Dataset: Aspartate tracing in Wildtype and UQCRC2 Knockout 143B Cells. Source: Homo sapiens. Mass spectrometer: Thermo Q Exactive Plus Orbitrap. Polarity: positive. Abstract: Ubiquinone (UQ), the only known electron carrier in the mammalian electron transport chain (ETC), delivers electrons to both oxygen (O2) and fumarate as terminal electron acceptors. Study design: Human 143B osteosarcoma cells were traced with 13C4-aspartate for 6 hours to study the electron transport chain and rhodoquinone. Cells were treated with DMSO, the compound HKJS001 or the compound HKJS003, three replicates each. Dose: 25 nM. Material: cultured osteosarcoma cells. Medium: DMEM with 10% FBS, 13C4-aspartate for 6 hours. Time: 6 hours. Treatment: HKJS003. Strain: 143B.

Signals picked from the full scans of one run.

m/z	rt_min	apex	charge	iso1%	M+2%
204.123	6.81	3.3e5	-	-	-
165.054	6.84	1.7e6	-	-	-
147.044	6.84	4.7e5	-	-	-
116.071	6.86	3.4e7	1	0	2
117.074	6.86	2.1e6	1	8	-
215.154	6.89	1.8e6	1	11	-
155.154	6.89	1.4e6	-	-	-
119.081	6.89	6.8e5	-	-	-
243.185	6.89	4.9e5	1	21	-
183.185	6.89	3.2e5	-	-	-
118.086	6.91	1.9e6	-	-	-
170.092	6.91	1.5e6	1	9	-
88.076	6.93	7.6e6	-	-	-
74.097	6.93	7.6e6	-	-	-
130.159	6.93	1.9e6	-	-	-
122.081	6.93	7.2e5	-	-	-
95.061	6.93	3.7e5	-	-	-
86.097	6.96	6.5e5	1	7	-
116.066	6.96	2.8e5	-	-	-
171.149	7.01	7.7e6	-	-	-
118.086	7.01	1.7e6	-	-	-
182.081	7.03	1.6e7	1	10	1
136.076	7.03	7.4e6	1	9	-
165.054	7.03	5.6e6	1	10	-
123.044	7.03	2.9e6	1	7	-
234.077	7.03	2.7e6	1	8	5
119.049	7.03	1.9e6	1	9	-
250.050	7.03	1.9e6	1	8	7
147.044	7.03	1.6e6	1	13	-
91.055	7.03	1.6e6	1	8	-
118.065	7.03	7.5e5	1	12	-
104.071	7.03	6.9e5	1	5	-
95.049	7.03	6.7e5	-	-	-
226.045	7.03	4.5e5	1	13	-
121.065	7.03	2.8e5	-	-	-
198.160	7.05	6.0e5	-	-	-
128.071	7.05	5.2e5	-	-	-
104.071	7.10	6.6e5	1	5	-
122.081	7.13	2.0e6	1	4	-
119.086	7.18	4.2e5	-	-	-
160.133	7.18	4.0e5	-	-	-
162.112	7.20	1.2e7	1	8	1
74.097	7.22	7.0e6	-	-	-
146.117	7.25	2.1e6	1	9	-
156.990	7.25	3.2e5	-	-	-
100.112	7.27	1.7e6	-	-	-
118.086	7.27	1.6e6	-	-	-
198.089	7.27	5.9e5	1	10	-
144.102	7.27	2.8e5	-	-	-
88.076	7.30	7.8e6	-	-	-
175.107	7.32	5.2e5	1	8	-
75.100	7.32	4.0e5	-	-	-
149.023	7.37	1.4e6	-	-	-
166.053	7.37	8.8e5	1	6	5
173.092	7.37	6.9e5	1	6	-
129.139	7.37	3.2e5	-	-	-
86.097	7.49	6.5e5	1	6	-
215.154	7.52	1.5e6	1	14	-
243.185	7.52	4.4e5	1	15	-
157.079	7.52	4.0e5	-	-	-
185.110	7.52	2.7e5	-	-	-
74.097	7.54	7.2e6	-	-	-
88.076	7.56	7.7e6	-	-	-
98.984	7.56	1.5e6	-	-	-
118.086	7.56	1.4e6	-	-	-
114.091	7.59	5.9e5	-	-	-
247.057	7.59	4.5e5	-	-	-
277.089	7.59	3.3e5	1	11	-
123.040	7.66	7.7e5	1	11	-
205.068	7.69	7.3e5	1	8	-
88.076	7.76	7.7e6	-	-	-
74.097	7.76	7.3e6	-	-	-
171.113	7.76	1.2e6	-	-	-
275.134	7.76	3.4e5	1	12	-
171.149	7.78	7.3e6	-	-	-
123.055	7.81	3.0e6	-	-	-
104.107	7.81	1.2e6	-	-	-
120.066	7.83	2.2e6	-	-	-
102.055	7.85	9.2e5	-	-	-
106.086	7.85	7.2e5	-	-	-
113.107	7.88	1.2e6	-	-	-
666.126	7.88	2.8e5	-	-	-
361.086	7.93	5.3e5	-	-	-
440.060	7.93	3.4e5	-	-	-
491.179	7.93	3.4e5	-	-	-
132.077	7.95	3.0e6	-	-	-
362.083	7.95	2.1e6	1	15	-
296.066	7.95	1.5e6	-	-	-
537.194	7.95	9.9e5	1	25	-
469.197	7.95	9.8e5	1	23	-
121.069	7.95	6.0e5	-	-	-
86.097	7.95	5.2e5	-	-	-
283.110	7.95	4.8e5	-	-	-
258.075	7.95	3.9e5	-	-	-
258.244	7.95	3.8e5	-	-	-
261.604	7.95	3.1e5	-	-	-
336.087	7.97	5.4e6	1	10	4
280.091	7.97	4.6e6	1	11	-
98.984	7.97	1.9e6	-	-	-
262.102	7.97	8.7e5	-	-	-
258.152	7.97	6.7e5	-	-	-
258.136	7.97	5.8e5	-	-	-
258.064	7.97	5.6e5	-	-	-
515.212	8.00	7.1e6	1	18	5
259.107	8.00	2.1e6	-	-	-
526.196	8.00	6.8e5	2	40	-
397.646	8.00	6.3e5	-	-	-
399.137	8.00	4.2e5	-	-	-
251.123	8.00	3.8e5	-	-	-
523.197	8.00	3.4e5	-	-	-
240.099	8.00	3.0e5	-	-	-
258.110	8.02	6.0e8	1	9	1
104.107	8.02	2.3e7	1	6	-
269.094	8.02	1.3e6	2	22	-
184.073	8.05	5.5e6	1	6	-
132.065	8.05	2.3e6	-	-	-
156.077	8.05	2.2e6	-	-	-
125.000	8.05	1.7e6	-	-	-
284.106	8.05	1.6e6	-	-	-
133.074	8.05	4.6e5	-	-	-
120.066	8.07	1.9e7	1	4	1
74.061	8.07	5.6e6	1	5	-
170.057	8.07	1.5e6	-	-	-
90.055	8.07	1.4e6	-	-	-
499.056	8.07	3.4e5	-	-	-
102.055	8.09	5.8e6	1	5	-
132.071	8.09	4.8e5	-	-	-
405.208	8.09	2.9e5	-	-	-
129.066	8.12	1.0e6	-	-	-
132.081	8.12	3.5e5	-	-	-
713.065	8.12	3.0e5	-	-	-
497.059	8.12	2.8e5	-	-	-
171.149	8.17	6.7e6	-	-	-
74.097	8.17	5.6e6	-	-	-
86.060	8.17	8.2e5	-	-	-
72.081	8.17	8.1e5	-	-	-
133.074	8.17	7.5e5	-	-	-
132.077	8.19	6.3e7	1	4	1
156.077	8.19	6.6e6	-	-	-
84.045	8.19	4.2e6	-	-	-
90.055	8.19	4.0e6	1	4	-
348.069	8.19	9.0e5	1	10	-
309.128	8.19	8.9e5	1	14	-
114.066	8.19	6.1e5	-	-	-
170.057	8.21	1.0e7	1	4	1
664.115	8.21	4.0e6	1	25	-
110.071	8.21	2.5e6	-	-	-
101.071	8.21	8.7e5	-	-	-
686.097	8.21	4.2e5	-	-	-
230.095	8.21	3.9e5	-	-	-
147.076	8.24	1.1e8	1	7	-
171.149	8.24	6.8e6	-	-	-
131.053	8.24	4.1e6	-	-	-
123.055	8.24	3.6e6	-	-	-
129.066	8.24	2.4e6	-	-	-
332.561	8.24	9.9e5	2	21	-
132.072	8.24	5.7e5	-	-	-
248.035	8.24	5.5e5	-	-	-
542.067	8.24	4.1e5	-	-	-
110.072	8.26	2.5e6	1	6	-
169.058	8.26	1.7e6	-	-	-
113.107	8.26	1.1e6	-	-	-
88.022	8.26	7.5e5	-	-	-
343.164	8.26	4.3e5	-	-	-
83.061	8.29	6.2e5	-	-	-
191.040	8.29	3.0e5	-	-	-
131.053	8.31	1.2e7	-	-	-
147.070	8.31	1.7e6	-	-	-
130.045	8.31	1.5e6	-	-	-
130.054	8.31	1.1e6	-	-	-
95.061	8.31	3.5e5	-	-	-
130.045	8.33	1.8e6	-	-	-
118.086	8.33	1.1e6	-	-	-
151.047	8.33	9.0e5	-	-	-
315.114	8.33	7.4e5	1	23	-
130.056	8.33	7.4e5	-	-	-
147.066	8.33	5.0e5	-	-	-
185.032	8.33	4.7e5	-	-	-
358.163	8.33	3.3e5	-	-	-
84.045	8.36	5.5e7	-	-	-
171.149	8.36	7.5e6	-	-	-
169.058	8.36	3.5e6	1	6	-
147.070	8.36	1.9e6	-	-	-
250.050	8.36	6.8e5	-	-	-
152.031	8.36	6.2e5	-	-	-
130.040	8.36	4.5e5	-	-	-
147.094	8.36	3.6e5	-	-	-
349.064	8.36	3.4e5	-	-	-
101.071	8.38	6.3e6	1	6	-
171.076	8.38	1.2e6	-	-	-
131.047	8.38	8.7e5	-	-	-
85.029	8.38	5.1e5	-	-	-
147.076	8.40	2.5e8	1	6	1
130.050	8.40	2.5e8	1	6	1
148.073	8.40	2.0e6	1	5	-
80.050	8.40	4.4e5	-	-	-
112.039	8.40	4.1e5	-	-	-
84.045	8.43	5.8e7	1	5	-
79.042	8.43	4.5e5	-	-	-
119.086	8.45	4.8e5	-	-	-
130.065	8.45	4.5e5	-	-	-
147.095	8.45	4.1e5	-	-	-
129.139	8.45	4.0e5	-	-	-
130.036	8.45	3.6e5	-	-	-
365.105	8.45	3.0e5	-	-	-
147.059	8.45	3.0e5	-	-	-
293.145	8.45	2.9e5	-	-	-
147.081	8.48	1.0e6	-	-	-
361.182	8.48	5.7e5	1	19	-
84.042	8.48	3.5e5	-	-	-
130.058	8.48	3.2e5	-	-	-
110.027	8.50	5.4e5	-	-	-
74.097	8.52	7.1e6	1	6	-
146.165	8.52	1.5e6	-	-	-
100.112	8.52	1.3e6	-	-	-
148.079	8.55	9.2e6	-	-	-
157.080	8.55	6.0e5	-	-	-
171.149	8.57	7.5e6	-	-	-
131.053	8.57	7.3e6	-	-	-
110.071	8.57	2.0e6	-	-	-
101.071	8.57	1.9e6	-	-	-
172.060	8.57	5.6e5	-	-	-
126.022	8.59	7.2e6	1	3	5
190.071	8.59	1.6e6	1	9	-
330.072	8.59	1.1e6	1	10	6
112.112	8.59	3.9e5	-	-	-
88.076	8.62	7.9e6	-	-	-
399.144	8.62	3.3e6	1	17	5
100.112	8.62	1.6e6	1	8	-
118.086	8.62	1.3e6	-	-	-
90.055	8.62	9.4e5	-	-	-
416.373	8.62	4.9e5	-	-	-
130.159	8.64	1.7e6	-	-	-
104.071	8.64	4.8e5	-	-	-
179.048	8.67	1.1e6	1	6	-
215.154	8.67	4.0e5	-	-	-
250.093	8.67	3.3e5	-	-	-
308.090	8.69	3.6e7	1	11	4
148.060	8.69	4.0e6	-	-	-
125.000	8.69	4.0e6	-	-	-
311.100	8.69	8.0e5	-	-	-
233.059	8.69	4.3e5	-	-	-
74.097	8.71	7.0e6	-	-	-
184.060	8.74	1.4e6	-	-	-
102.055	8.76	1.6e6	-	-	-
491.156	8.76	1.0e6	-	-	-
140.011	8.76	3.6e5	-	-	-
428.107	8.76	3.3e5	-	-	-
125.000	8.79	6.2e6	1	3	-
98.984	8.79	4.2e6	-	-	-
582.209	8.79	3.5e5	-	-	-
162.022	8.79	2.9e5	-	-	-
184.073	8.81	8.5e8	1	6	1
367.139	8.81	9.8e7	1	11	2
86.097	8.81	4.2e6	1	7	-
550.204	8.81	2.4e6	1	19	-
104.107	8.81	2.0e6	-	-	-
166.062	8.81	4.9e5	-	-	-
339.107	8.81	3.8e5	-	-	-
102.055	8.83	3.4e6	-	-	-
185.070	8.83	2.8e6	-	-	-
578.226	8.83	3.8e5	-	-	-
216.063	8.83	3.5e5	-	-	-
378.123	8.83	2.8e5	-	-	-
427.105	8.86	1.9e6	-	-	-
184.100	8.86	1.3e6	-	-	-
184.057	8.86	9.2e5	-	-	-
84.045	8.88	1.4e7	-	-	-
184.049	8.88	7.2e5	-	-	-
389.120	8.90	5.3e5	-	-	-
513.139	8.90	3.2e5	-	-	-
102.055	8.93	5.0e6	1	5	4
125.000	8.93	3.6e6	-	-	-
184.098	8.93	8.5e5	-	-	-
106.050	8.93	7.6e5	-	-	-
86.051	8.93	4.3e5	-	-	-
286.591	8.93	2.7e5	-	-	-
148.060	8.95	6.0e7	1	0	1
149.064	8.95	3.5e6	1	12	-
151.070	8.95	1.9e6	-	-	-
395.160	8.95	1.7e6	-	-	-
133.060	8.95	7.8e5	-	-	-
130.050	8.97	2.6e7	1	6	1
262.050	8.97	4.9e6	-	-	-
184.083	8.97	2.4e6	-	-	-
206.055	8.97	2.0e6	-	-	-
222.029	8.97	5.7e5	-	-	-
115.087	9.00	2.8e5	-	-	-
84.045	9.02	1.4e7	1	5	-
98.984	9.02	2.0e6	-	-	-
88.076	9.05	7.7e6	-	-	-
171.149	9.05	7.5e6	-	-	-
74.097	9.05	7.4e6	-	-	-
159.076	9.05	6.7e6	1	7	-
176.103	9.05	5.4e6	1	6	-
113.071	9.05	6.8e5	-	-	-
215.154	9.05	4.5e5	-	-	-
198.085	9.05	2.8e5	-	-	-
156.077	9.07	4.0e6	-	-	-
162.076	9.07	4.8e5	-	-	-
144.065	9.07	3.0e5	-	-	-
110.071	9.09	1.7e6	1	6	-
428.036	9.09	6.4e5	-	-	-
149.023	9.12	1.4e6	-	-	-
119.086	9.12	5.2e5	-	-	-
91.050	9.12	3.1e5	-	-	-
88.076	9.14	8.3e6	-	-	-
147.076	9.14	3.4e6	1	6	-
134.045	9.14	2.8e6	1	4	3
138.058	9.14	1.3e6	-	-	-
116.034	9.14	3.9e5	-	-	-
171.149	9.17	7.6e6	-	-	-
144.982	9.19	9.5e5	-	-	-
74.097	9.24	8.3e6	-	-	-
212.043	9.24	8.0e6	1	4	1
423.078	9.24	4.7e5	-	-	-
216.014	9.24	3.2e5	-	-	-
74.097	9.29	7.5e6	-	-	-
608.088	9.29	9.5e5	1	20	8
138.055	9.29	5.4e5	-	-	-
245.113	9.31	9.8e5	1	12	-
204.086	9.31	8.2e5	1	10	-
147.076	9.36	2.7e6	-	-	-
156.077	9.38	2.8e6	-	-	-
276.118	9.38	3.4e5	-	-	-
98.984	9.41	1.5e6	-	-	-
215.153	9.41	6.8e5	-	-	-
171.149	9.48	7.4e6	-	-	-
277.139	9.48	1.1e6	1	13	-
88.076	9.50	8.4e6	-	-	-
231.097	9.50	3.6e5	-	-	-
74.097	9.53	7.1e6	-	-	-
330.072	9.53	5.7e5	1	10	6
250.051	9.53	3.3e5	-	-	-
146.165	9.55	1.4e6	1	8	-
234.077	9.55	4.5e5	-	-	-
129.139	9.55	2.8e5	-	-	-
123.040	9.58	7.9e5	1	14	15
203.006	9.63	2.7e5	-	-	-
88.076	9.67	8.2e6	-	-	-
74.097	9.70	7.6e6	-	-	-
74.097	9.77	8.1e6	-	-	-
114.091	9.77	6.9e5	-	-	-
98.984	9.82	1.7e6	-	-	-
416.860	9.82	8.6e5	1	6	-
336.893	9.82	4.2e5	-	-	-
171.149	9.84	7.5e6	-	-	-
223.074	9.84	3.0e6	1	7	4
74.097	10.06	7.7e6	-	-	-
508.002	10.06	1.4e6	1	13	3
88.076	10.11	8.4e6	-	-	-
186.016	10.11	8.0e5	-	-	-
88.040	10.16	3.5e5	-	-	-
104.107	10.18	2.0e6	1	6	-
405.009	10.18	8.1e5	1	12	4
291.129	10.21	2.7e5	1	13	-
122.071	10.26	3.8e5	-	-	-
265.111	10.28	7.9e5	-	-	-
215.154	10.28	3.4e5	-	-	-
119.086	10.30	4.8e5	-	-	-
98.984	10.33	1.5e6	-	-	-
113.107	10.35	1.5e6	-	-	-
88.076	10.38	8.5e6	-	-	-
242.642	10.38	6.3e5	2	30	-
427.094	10.38	2.8e5	1	14	-
305.097	10.40	1.0e6	1	11	-
350.155	10.43	4.9e5	1	18	-
277.103	10.47	9.3e5	1	13	-
203.150	10.57	3.7e5	1	11	-
139.123	10.60	3.7e5	1	10	-
88.076	10.62	8.8e6	-	-	-
74.097	10.64	8.0e6	-	-	-
118.086	10.64	1.1e6	-	-	-
144.982	10.69	1.4e6	-	-	-
88.076	10.72	8.7e6	-	-	-
88.076	10.77	8.4e6	-	-	-
74.097	10.77	7.8e6	-	-	-
144.982	10.79	1.5e6	-	-	-
613.158	10.84	2.3e6	1	26	10
635.142	10.84	2.9e5	1	23	11
215.153	10.86	5.1e5	-	-	-
119.086	10.86	4.6e5	-	-	-
171.149	10.89	7.7e6	-	-	-
88.076	10.91	9.0e6	-	-	-
114.091	10.91	6.4e5	-	-	-
171.149	11.03	7.7e6	-	-	-
249.071	11.08	4.6e5	1	12	-
215.154	11.13	1.3e6	1	13	-
243.185	11.13	2.7e5	-	-	-
322.992	11.23	4.5e5	1	8	-
130.159	11.25	1.8e6	-	-	-
144.982	11.25	1.7e6	-	-	-
146.980	11.25	7.4e5	-	-	-
189.159	11.25	4.5e5	1	9	-
157.079	11.25	3.7e5	-	-	-
74.097	11.28	8.3e6	-	-	-
171.149	11.28	7.8e6	-	-	-
123.055	11.30	4.0e6	-	-	-
113.107	11.30	1.7e6	-	-	-
118.086	11.30	1.3e6	-	-	-
